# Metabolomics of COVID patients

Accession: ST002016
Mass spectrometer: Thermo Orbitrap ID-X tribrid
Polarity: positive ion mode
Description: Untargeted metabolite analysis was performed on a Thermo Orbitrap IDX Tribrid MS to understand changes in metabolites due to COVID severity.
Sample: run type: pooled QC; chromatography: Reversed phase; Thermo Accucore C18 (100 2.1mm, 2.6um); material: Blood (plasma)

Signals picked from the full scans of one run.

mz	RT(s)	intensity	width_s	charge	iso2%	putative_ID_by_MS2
84.960	125	3.7e6	5	-	-
102.128	126	8.5e6	12	-	-
123.044	126	1.1e7	2	-	-
137.079	126	2.7e6	2	-	-
91.054	126	2.6e6	2	-	-	C7H7+
182.081	128	2.4e8	5	1	1	Tyrosine, C9H11NO3 [M+H]+
165.055	128	7.3e7	5	1	-
136.076	128	5.1e7	3	1	-	C8H10NO+
123.044	128	1.5e7	5	1	-
147.044	128	9.7e6	5	1	-	C9H7O2+
119.049	128	8.3e6	5	1	-
84.960	128	3.6e6	3	-	-
95.049	128	3.2e6	4	1	-
91.054	128	3.1e6	4	1	-	C7H7+
153.041	131	7.4e6	3	1	-
147.047	132	4.2e6	5	1	4
293.098	133	1.2e8	118	-	-	EDTA, C10H16N2O8 [M+H]+
189.007	133	7.3e6	9	1	1
202.119	134	2.5e6	7	1	-
113.035	134	6.1e6	4	1	2
102.128	135	7.3e6	3	-	-
84.960	135	4.1e6	6	-	-
205.118	136	7.5e6	4	1	-
102.128	137	6.3e6	16	-	-
204.134	137	2.1e6	6	1	-
218.139	138	3.0e7	5	1	-
294.155	139	9.2e6	8	1	1
221.092	145	2.6e6	4	1	-
84.960	145	6.0e6	4	-	-
132.102	146	3.8e6	12	-	-
84.960	146	5.8e6	3	-	-
162.058	146	2.9e6	6	1	5	C6H12NO2S+
276.144	148	5.2e6	4	1	-
189.087	150	3.8e6	36	-	-	C7H13N2O4+
84.960	150	5.6e6	3	-	-
245.161	150	2.6e6	4	1	-	C10H21N4O3+
84.960	152	6.4e6	3	-	-
249.054	153	8.7e6	7	1	4	C8H13N2O5S+
86.060	153	3.6e6	5	1	-
245.070	155	4.1e6	5	1	5
